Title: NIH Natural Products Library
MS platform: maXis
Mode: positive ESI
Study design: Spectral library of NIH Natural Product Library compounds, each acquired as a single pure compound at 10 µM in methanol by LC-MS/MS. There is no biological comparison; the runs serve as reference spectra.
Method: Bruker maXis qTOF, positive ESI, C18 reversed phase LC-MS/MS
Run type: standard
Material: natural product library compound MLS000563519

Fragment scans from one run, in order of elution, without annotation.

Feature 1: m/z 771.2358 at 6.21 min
intense (>50%): 144.9149, 254.1118, 258.8867, 278.7861, 287.1524, 305.1699, 308.1429, 311.2215, 313.1521, 323.1021, 396.2172, 463.8693, 534.1290, 549.2249.

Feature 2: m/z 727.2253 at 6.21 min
intense (>50%): 107.9649, 156.9474, 199.9111, 216.0885, 301.2123, 371.1662, 371.2067, 400.1649, 412.9095, 413.0714, 440.2084, 463.1109, 641.3607, 642.3596.

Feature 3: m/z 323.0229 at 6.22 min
intense (>50%): 265.0829, 266.0949, 281.1176. moderate (10-50%): 138.9472, 186.2222, 191.0901, 205.1595, 208.0776, 209.1297, 221.0582, 223.0794, 249.0577, 267.0845, 275.8198.

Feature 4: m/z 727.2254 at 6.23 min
intense (>50%): 199.0955, 371.1613, 419.1979, 616.3278, 641.3459, 687.7720, 697.4621, 724.4552. moderate (10-50%): 113.0528, 365.1804, 375.1960, 464.2852, 601.3351, 606.9756.

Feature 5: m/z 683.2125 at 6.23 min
intense (>50%): 175.0285, 371.1648, 659.6553. moderate (10-50%): 243.1184, 298.2631, 309.2444, 318.9442, 320.1324, 322.3619, 331.1835, 335.1724, 573.0846, 597.3689, 679.4625.

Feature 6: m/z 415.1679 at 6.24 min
intense (>50%): 107.0919, 134.9991, 139.0668, 162.9442, 241.7776, 338.2181. moderate (10-50%): 223.1434, 279.2149, 359.1355, 371.1607, 372.1545, 413.2858. faint (<10%): 266.2817.

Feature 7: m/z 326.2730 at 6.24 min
intense (>50%): 119.0858, 140.9036, 186.2245. moderate (10-50%): 103.0486, 104.0592, 160.9547, 167.0640, 184.2009, 186.0586, 214.2493, 266.0804, 282.1793, 324.2909. faint (<10%): 203.0497.

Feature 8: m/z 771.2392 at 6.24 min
intense (>50%): 220.9310, 301.1486, 493.3380, 494.3384, 500.1879, 767.6649. moderate (10-50%): 135.0014, 158.9736, 271.1395, 303.1324, 358.8263, 599.5599, 609.1546, 637.3604.

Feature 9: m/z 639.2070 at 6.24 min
intense (>50%): 127.0357, 188.0702, 288.1482, 302.1387, 304.1490, 334.3167, 360.2188, 361.1786, 363.2888, 375.1938, 386.1559, 531.3315, 553.3011, 637.4207.

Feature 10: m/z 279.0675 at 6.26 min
intense (>50%): 149.0236. moderate (10-50%): 121.0293, 150.0274.

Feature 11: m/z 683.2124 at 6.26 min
intense (>50%): 171.0614, 185.0771, 204.9771, 243.1319, 256.2101, 301.1570, 331.1686, 354.1179, 406.1752, 406.2876, 408.2034, 408.3482, 597.3223, 677.0307.

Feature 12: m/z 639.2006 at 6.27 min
intense (>50%): 553.2888. moderate (10-50%): 153.0499, 155.0607, 171.0646, 183.1037, 257.1411, 283.2569, 287.1571, 361.1767, 367.1036, 372.1633, 419.2264, 493.1620, 525.2975.

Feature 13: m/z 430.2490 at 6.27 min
intense (>50%): 311.2937. moderate (10-50%): 197.0790, 223.1196, 231.1824, 306.9596, 312.3011. faint (<10%): 109.0969, 165.0910, 213.1669, 287.8476, 313.2942, 314.3048, 325.3275, 428.2972.

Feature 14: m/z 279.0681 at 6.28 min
intense (>50%): 149.0233. moderate (10-50%): 121.0299, 150.0271. faint (<10%): 237.1364.

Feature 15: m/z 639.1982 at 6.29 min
intense (>50%): 127.0739, 149.0239, 170.9607, 171.0621, 227.1182, 248.1070, 289.1560, 358.9772, 365.1257, 512.2830, 543.5725, 548.7960, 557.0608, 557.3145.

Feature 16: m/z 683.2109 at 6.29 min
intense (>50%): 148.9607, 169.8487, 191.9550, 226.8004, 235.0755, 352.8569, 365.8388, 371.1683, 419.1410, 425.0947, 663.7718, 669.0072, 679.4576, 680.0327.

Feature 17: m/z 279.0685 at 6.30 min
intense (>50%): 149.0232. moderate (10-50%): 121.0284, 150.0260. faint (<10%): 123.0652, 142.0303, 156.8901, 224.1255, 248.1225, 261.9023.

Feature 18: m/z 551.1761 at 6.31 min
intense (>50%): 142.0707, 195.0529, 199.0856, 201.0721, 223.0869, 279.2880, 287.1494, 307.1688, 371.1874, 464.2807, 465.2372, 466.2446, 494.2851, 548.3435.

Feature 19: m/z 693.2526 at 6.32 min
intense (>50%): 156.9848, 222.9115, 258.3137, 288.9257, 295.2216, 311.2916, 349.1726, 357.0037, 365.1689, 391.2253, 425.2950, 463.8777, 643.2828, 655.4344.

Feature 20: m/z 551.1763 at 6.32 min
intense (>50%): 127.0348, 171.0572, 199.0963, 465.2447. moderate (10-50%): 98.0339, 143.8626, 155.0693, 174.0477, 190.0731, 287.1759, 301.1293, 403.2762, 430.7513, 466.2354.

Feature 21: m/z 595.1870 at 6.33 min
intense (>50%): 121.0336, 155.0734, 166.1009, 171.0657, 189.8348, 199.1042, 253.1133, 257.0932, 387.2398, 393.0935, 509.2587, 531.5515, 545.4205, 593.2701.

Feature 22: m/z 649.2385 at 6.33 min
intense (>50%): 162.9377, 216.9201, 242.9177, 251.0814, 281.9051, 364.9673, 372.1591, 418.7374, 436.1130, 469.9243, 482.2747, 559.4493, 564.4268, 638.5364.

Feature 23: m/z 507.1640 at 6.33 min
intense (>50%): 125.8852, 155.0705, 167.9165, 171.0663, 200.1006, 227.1210, 293.1018, 372.1588, 381.1852, 382.1998, 406.2584, 421.2104, 479.0544, 505.3160.

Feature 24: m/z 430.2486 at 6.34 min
intense (>50%): 311.2924, 371.1622. moderate (10-50%): 176.9877, 189.0404, 207.0510, 238.1364, 257.1857, 312.2897, 313.1132, 314.8731, 325.3418, 339.2070, 382.0367, 403.2003.

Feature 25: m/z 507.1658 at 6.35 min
intense (>50%): 244.2348, 381.1946, 421.2189, 422.2168. moderate (10-50%): 116.9694, 147.0817, 148.0754, 172.0658, 184.1091, 207.0482, 215.1008, 243.1071, 398.1728, 423.2296.

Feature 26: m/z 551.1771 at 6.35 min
intense (>50%): 103.0546, 107.9628, 135.0037, 155.0731, 263.1827, 295.8102, 460.6557, 465.2556. moderate (10-50%): 183.0981, 262.2665, 405.1171, 444.9608, 466.2558, 492.3094.

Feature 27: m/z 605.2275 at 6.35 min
intense (>50%): 149.1624, 219.1803, 315.1991, 319.1219, 325.0660, 371.1675, 450.1735, 518.8583, 545.3139, 601.6622. moderate (10-50%): 294.1046, 335.1506, 377.9670, 481.3182.

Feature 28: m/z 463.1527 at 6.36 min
intense (>50%): 123.1139, 131.0897, 191.0323, 217.0522, 240.9706, 251.0689, 377.1931, 385.2921, 418.1514, 419.1812. moderate (10-50%): 157.0772, 226.9472, 337.1660, 339.0166.

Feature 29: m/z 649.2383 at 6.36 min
intense (>50%): 107.9669, 123.0101, 135.0800, 192.9904, 243.9426, 253.1102, 371.1838, 372.1622, 413.9740, 429.2946, 433.7059, 488.1539, 605.4321, 647.4443.

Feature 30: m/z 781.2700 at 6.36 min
intense (>50%): 135.1032, 279.0919, 371.1636, 372.1574, 435.1869, 439.1426, 440.1626, 487.2496, 590.2396, 607.1130. moderate (10-50%): 156.9550, 478.5625, 543.3033, 714.5272.

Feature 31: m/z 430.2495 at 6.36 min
intense (>50%): 311.2926. moderate (10-50%): 98.9880, 133.9904, 158.9686, 183.1867, 283.2536, 311.3304, 312.2889, 323.1200, 327.0350, 351.1616, 355.1524, 403.2012, 428.3755.

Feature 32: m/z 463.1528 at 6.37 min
intense (>50%): 105.8474, 142.0637, 177.0991, 194.0260, 246.9733, 270.9235, 280.1738, 293.2009, 337.1578, 419.2064. moderate (10-50%): 162.9405, 215.0951, 383.1661, 417.1266.

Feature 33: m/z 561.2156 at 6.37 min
intense (>50%): 174.9971, 192.8275, 195.1029, 212.1310, 301.1469, 315.1949, 369.0436, 393.2084, 475.3073, 494.2857, 497.1438, 518.0791, 546.1930, 559.3699.

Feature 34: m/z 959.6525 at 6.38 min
intense (>50%): 371.1627. moderate (10-50%): 157.9865, 192.9435, 290.8033, 367.8784, 372.1778, 473.0276, 507.1294, 554.7429, 706.9294, 707.3952, 751.9262, 878.9796, 903.9191.

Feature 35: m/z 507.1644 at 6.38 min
intense (>50%): 112.0479, 149.9803, 155.0633, 167.0050, 168.7999, 184.1011, 187.0020, 411.1323, 421.2137, 421.2504, 429.3031, 441.8723, 498.3472, 505.3358.

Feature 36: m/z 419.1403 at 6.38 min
intense (>50%): 112.0458, 155.0707, 171.0609, 248.1071, 276.1176, 284.2662, 292.1216, 293.1335, 347.2010, 377.1474, 398.4789. moderate (10-50%): 135.0316, 333.1607, 416.3181.

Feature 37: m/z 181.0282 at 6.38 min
intense (>50%): 107.0503. moderate (10-50%): 118.0612, 136.1091.

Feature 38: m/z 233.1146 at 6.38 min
intense (>50%): 217.1576. moderate (10-50%): 117.0711, 121.0271, 131.0829, 133.0663, 145.1020, 156.0960, 158.0766, 161.0961, 169.1052, 173.0987, 174.1320, 187.1165, 203.1404.

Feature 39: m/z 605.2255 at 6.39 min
intense (>50%): 125.0560, 128.9429, 162.0449, 162.1133, 198.9697, 315.1947, 318.9017, 366.1436, 371.1533, 381.7921, 460.1862, 465.2295, 473.2961, 563.8507.

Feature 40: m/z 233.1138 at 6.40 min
intense (>50%): 133.1029, 217.1571. moderate (10-50%): 116.0650, 140.0639, 147.1156, 161.0943, 174.1005, 176.0782, 189.1364, 192.9823, 201.1231, 203.1426, 218.1572, 219.1598.

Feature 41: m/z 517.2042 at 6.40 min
intense (>50%): 128.9520, 133.0821, 135.0038, 161.0684, 178.0699, 208.0060, 263.0247, 295.1912, 371.1553, 414.2254, 423.0375, 437.1866, 457.3089, 515.3421.

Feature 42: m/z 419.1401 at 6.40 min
intense (>50%): 141.0526, 181.0596, 221.0525, 223.9739, 227.1993, 236.9312, 252.0824, 278.9093, 285.2133, 293.1498, 312.1705, 342.8608, 359.1547, 385.1595.

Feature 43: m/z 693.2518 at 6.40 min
intense (>50%): 128.9497, 163.1133, 226.9624, 343.1410, 371.1576, 414.2010. moderate (10-50%): 116.9738, 156.9551, 246.0424, 283.8872, 305.0763, 640.4397, 643.0521, 667.8755.

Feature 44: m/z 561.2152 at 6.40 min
intense (>50%): 228.0521, 254.7882, 340.2126, 371.1649, 463.7368, 477.4924. moderate (10-50%): 132.9856, 165.0892, 175.9779, 275.0801, 277.2167, 294.2106, 360.1964, 512.3149.

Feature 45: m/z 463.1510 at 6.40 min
intense (>50%): 135.0084, 191.0655, 194.0288, 211.9919, 236.2149, 243.0421, 301.0088, 312.2936, 318.2020, 331.0607, 352.1397, 379.1484, 383.1583, 445.2929.

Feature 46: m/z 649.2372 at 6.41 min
intense (>50%): 144.0705, 249.9759, 273.1093, 287.1493, 297.1195, 315.1914, 329.1983, 355.9107, 365.1199, 436.2300, 502.4164, 551.9761, 642.1130, 647.4081.

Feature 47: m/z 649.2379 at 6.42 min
intense (>50%): 144.0752, 246.9046, 324.1763, 339.1596, 350.2596, 351.4339, 371.1584, 426.2609, 542.5938, 568.1403, 571.8514, 628.6177, 632.8113, 645.4657.

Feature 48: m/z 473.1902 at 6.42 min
intense (>50%): 135.1217, 162.9683, 211.8758, 217.1607, 243.1599, 247.1955, 258.0836, 336.2701, 339.1669, 351.1355, 385.1124, 387.1418, 429.2081, 431.3259.

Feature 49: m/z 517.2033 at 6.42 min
intense (>50%): 115.0231, 129.9845, 143.0141, 207.0625, 237.1088, 276.9780, 371.1581, 401.2167, 419.1736, 434.8673, 436.9075. moderate (10-50%): 125.0738, 173.1117, 361.2622.

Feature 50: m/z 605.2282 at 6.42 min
intense (>50%): 132.9856, 277.1039, 277.1378, 315.0852, 317.8930, 319.1362, 371.1569, 372.1584, 385.8666, 477.1486, 507.7209, 551.5503, 600.1937, 603.5629.

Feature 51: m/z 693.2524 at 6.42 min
intense (>50%): 107.9649, 136.9230, 175.0325, 206.0728, 295.0611, 314.8839, 341.1270, 359.2223, 371.1625, 417.3012, 521.4093, 529.1868. moderate (10-50%): 158.9611, 311.2988.

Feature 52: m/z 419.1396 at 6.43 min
intense (>50%): 97.9413, 154.9343, 193.1232, 195.0697, 232.1154, 268.1720, 298.2903, 303.0771, 311.2953, 339.1999, 416.3098. faint (<10%): 216.7737.

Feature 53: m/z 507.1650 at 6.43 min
intense (>50%): 111.0409, 301.0466, 311.2848, 314.3684, 371.1606, 397.0893, 505.3188. moderate (10-50%): 142.9403, 161.0709, 221.0228, 234.1362, 347.1674, 350.2857, 505.3871.

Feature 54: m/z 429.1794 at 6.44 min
intense (>50%): 311.2930, 312.2945. moderate (10-50%): 157.1021, 163.1284, 173.0619, 226.9592, 265.9700, 277.2761, 291.8663, 295.8547, 329.1006, 329.9026, 370.2525, 371.1674.

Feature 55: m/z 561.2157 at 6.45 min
intense (>50%): 293.1703. moderate (10-50%): 159.0489, 162.0448, 168.8463, 233.9048, 247.7747, 274.0147, 281.0817, 294.1743, 295.1875, 357.1468, 533.1682, 536.3623, 559.1013.

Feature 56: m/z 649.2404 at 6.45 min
intense (>50%): 121.0686, 143.0807, 174.9417, 226.9532, 270.0003, 293.1632, 325.2378, 371.1620, 377.1896, 379.2041, 524.0985, 542.2414, 545.3882, 578.1318.

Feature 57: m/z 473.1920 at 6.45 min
intense (>50%): 119.8541, 129.0445, 133.1026, 139.0363, 146.0985, 153.0499, 205.1375, 242.0809, 255.2012, 278.0090, 311.3022, 331.9808, 339.1574, 387.1538.

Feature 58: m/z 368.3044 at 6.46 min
intense (>50%): 156.1796. moderate (10-50%): 121.1015, 144.0919, 144.1731, 157.1869, 188.8353, 203.0894, 244.7265, 254.2831, 256.2974, 282.2762, 293.1718, 323.3060, 324.3268.

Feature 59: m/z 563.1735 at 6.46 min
intense (>50%): 293.1712. moderate (10-50%): 294.1737, 561.3949. faint (<10%): 181.0469.

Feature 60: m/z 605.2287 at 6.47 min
intense (>50%): 158.9660, 181.0513, 233.0710, 249.1456, 263.9613, 333.2075, 335.2342, 380.1989, 432.9806, 470.1702, 540.3381, 559.1010, 564.0344, 571.3371.

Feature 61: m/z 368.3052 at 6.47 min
intense (>50%): 256.3034. moderate (10-50%): 99.8791, 105.0727, 129.0467, 136.0509, 144.1731, 156.1766, 157.1744, 199.0284, 254.2830, 257.2972, 293.1733, 324.3363, 358.3663.

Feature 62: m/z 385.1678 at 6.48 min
intense (>50%): 264.8188, 299.1983, 319.0507, 324.3196, 385.1707. moderate (10-50%): 121.1036, 378.8728.

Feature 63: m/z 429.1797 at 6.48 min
intense (>50%): 125.0603, 161.1036, 168.1332, 179.1096, 181.0379, 182.9684, 215.8808, 217.0550, 254.1339, 293.1699, 295.1737, 371.1644, 391.1702, 427.2679.

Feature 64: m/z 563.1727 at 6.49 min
intense (>50%): 561.3981. moderate (10-50%): 293.1695, 295.1808. faint (<10%): 182.0516, 184.8849, 197.9740, 244.1756, 297.1877, 347.4120, 390.1828, 433.2250, 487.0725, 503.3754, 560.3788.

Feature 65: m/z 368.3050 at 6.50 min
intense (>50%): 128.1079, 134.9967, 144.1731, 148.8635, 156.1704, 187.0289, 243.2094, 247.8498, 251.0372, 285.8452, 323.1771, 324.3279, 327.1915, 365.3096.

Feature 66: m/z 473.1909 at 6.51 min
intense (>50%): 116.0560, 151.0742, 172.1180, 179.0724, 221.1293, 279.0653, 306.9980, 415.3154, 430.2931, 471.3234. moderate (10-50%): 225.0801, 266.9349, 286.0069, 334.7171.

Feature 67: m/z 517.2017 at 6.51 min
intense (>50%): 126.9751, 175.1286, 194.9168, 245.0940, 247.2205, 251.3023, 266.9609, 343.2181, 343.2513, 371.1492, 372.1776, 401.4679, 435.5191, 473.3564.

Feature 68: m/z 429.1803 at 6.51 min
intense (>50%): 311.2960. moderate (10-50%): 123.0211, 135.1170, 158.9736, 160.0771, 254.2101, 277.0839, 305.2151, 312.2976, 344.2993, 371.1569, 385.1763, 385.1832, 400.7304.

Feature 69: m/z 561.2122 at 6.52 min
intense (>50%): 188.1112, 217.0492, 252.0158, 276.1538, 291.0712, 293.1632, 311.2566, 313.1345, 352.1767, 371.1953, 408.1351, 526.3610, 545.1047, 559.4025.

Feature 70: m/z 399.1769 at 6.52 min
intense (>50%): 147.1155, 156.9525, 167.1077, 217.1607, 252.1485, 288.7161, 309.2829, 357.0979, 357.1355, 396.4589. moderate (10-50%): 197.8817, 240.9767, 283.8635, 337.1137.

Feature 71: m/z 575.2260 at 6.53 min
intense (>50%): 132.0919, 150.0095, 184.8958, 187.1352, 302.1630, 332.1332, 371.3141, 383.1463, 405.2252, 414.9585, 427.1694, 429.1997, 429.3069, 507.2904.

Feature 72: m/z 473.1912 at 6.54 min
intense (>50%): 119.0797, 134.0572, 161.0632, 172.1207, 179.0732, 199.1492, 417.6834. moderate (10-50%): 151.0742, 160.1149, 207.0539, 218.1237, 226.0845, 363.7821, 403.2005.

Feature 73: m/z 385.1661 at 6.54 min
intense (>50%): 109.0803, 181.0494. moderate (10-50%): 153.0548, 192.8494, 320.7096, 371.1799. faint (<10%): 173.1064.

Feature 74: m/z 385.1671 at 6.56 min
intense (>50%): 114.8673, 125.0515, 126.0618, 133.0958, 135.0477, 138.0548, 153.0598, 163.0420, 181.0556, 210.0489, 231.0886, 261.0657, 264.0002, 324.3197.

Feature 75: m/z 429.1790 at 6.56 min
intense (>50%): 156.9949, 194.9446, 213.2280, 226.9443, 227.2802, 255.9872, 272.9155, 278.6898, 287.1525, 311.2870, 336.7119, 390.2145, 391.1744, 404.1562.

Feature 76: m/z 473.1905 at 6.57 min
intense (>50%): 133.0636, 135.0037, 151.0400, 151.0759, 152.0961, 155.0260, 163.0674, 172.1129, 173.0594, 173.1301, 179.0718, 207.0607, 396.2886, 443.3041.

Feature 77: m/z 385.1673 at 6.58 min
intense (>50%): 109.0642. moderate (10-50%): 125.0516, 153.0529, 179.1790, 201.0017, 214.9200, 261.0722, 313.1664, 321.1234, 329.2885, 334.8557, 339.0461, 373.1383, 383.1972.

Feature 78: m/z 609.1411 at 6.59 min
intense (>50%): 113.0423, 192.0764, 226.9473, 263.1408, 292.9420, 299.1125, 321.9263, 421.7202, 456.7088, 460.2758, 530.1122, 606.4196. moderate (10-50%): 484.6820, 607.4081.

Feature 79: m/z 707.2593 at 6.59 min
intense (>50%): 155.1079, 158.9662, 174.0820, 321.8763, 341.2448, 343.1335, 353.2646, 355.2688, 365.1616, 379.2994, 434.2410, 478.6585, 518.8041, 623.4340.

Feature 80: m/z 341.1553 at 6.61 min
intense (>50%): 105.0625, 129.9868, 196.1748, 237.2221. moderate (10-50%): 185.8984.

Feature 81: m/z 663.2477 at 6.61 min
intense (>50%): 137.0976, 143.0854, 283.1731, 305.0934, 306.1895, 309.2058, 312.2686, 319.1930, 376.2425, 397.2637, 429.2285, 463.6978, 602.6486, 625.9904.

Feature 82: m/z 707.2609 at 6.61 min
intense (>50%): 156.9823, 158.9644, 193.0429, 267.8722, 269.8629, 270.8774, 297.2324, 313.8533, 385.1747, 420.2580, 430.2311, 444.8012, 445.8092, 661.4507.

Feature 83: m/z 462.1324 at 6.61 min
intense (>50%): 133.1026, 402.2625, 460.2627. moderate (10-50%): 95.0847, 107.0527, 119.0558, 123.0785, 153.9227, 178.0325, 208.1280, 219.0918, 266.1400, 290.1212, 343.2291.

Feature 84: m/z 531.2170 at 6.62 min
intense (>50%): 105.0030. moderate (10-50%): 94.9702, 101.0521, 110.0971, 235.1239, 347.1562, 365.1804, 372.1660, 399.1104, 408.9476, 460.2755, 498.3112, 518.2644, 529.3056.

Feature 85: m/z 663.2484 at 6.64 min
intense (>50%): 205.1282, 370.8311, 376.2412, 588.8430, 648.0774. moderate (10-50%): 184.8904, 203.9867, 298.9196, 349.3104, 371.1646, 377.2444, 482.2268, 514.1225, 661.4969.

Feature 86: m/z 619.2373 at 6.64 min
intense (>50%): 126.1512, 218.8651, 226.9532, 322.2369, 324.3340, 335.1214, 345.2417, 376.2466, 385.7727, 414.7923, 445.1120, 478.3318, 484.8089, 570.5717.

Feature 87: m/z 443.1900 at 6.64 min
intense (>50%): 99.0395, 147.0793, 173.0750, 181.1237, 186.9175, 189.1006, 294.8593, 305.1908, 377.2537, 387.7375, 394.0768, 401.0572, 414.8491, 427.2640.

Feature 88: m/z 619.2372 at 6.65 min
intense (>50%): 128.9541, 143.0760, 149.0191, 176.0808, 200.1082, 223.2149, 232.0154, 332.1841, 351.2997, 376.2510, 587.8246, 587.8632, 607.6085, 617.3166.

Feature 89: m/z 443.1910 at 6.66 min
intense (>50%): 95.0848, 136.0417, 162.9810, 391.1941. moderate (10-50%): 112.0436, 120.0940, 129.9891, 135.0801, 155.0558, 190.1147, 238.1765, 295.0884.

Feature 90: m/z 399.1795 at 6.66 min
intense (>50%): 129.0152, 185.0718, 225.0384, 274.1433, 283.2536, 293.1804, 296.2931, 367.0885. moderate (10-50%): 272.2485, 343.2182, 357.1582, 397.1965.

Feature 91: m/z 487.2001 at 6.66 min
intense (>50%): 117.0792, 194.1313, 208.9082, 220.8986, 362.8680, 365.1881, 367.3364, 400.8740, 419.1654, 429.2906, 438.1815, 474.7779. moderate (10-50%): 343.2072, 454.2790.
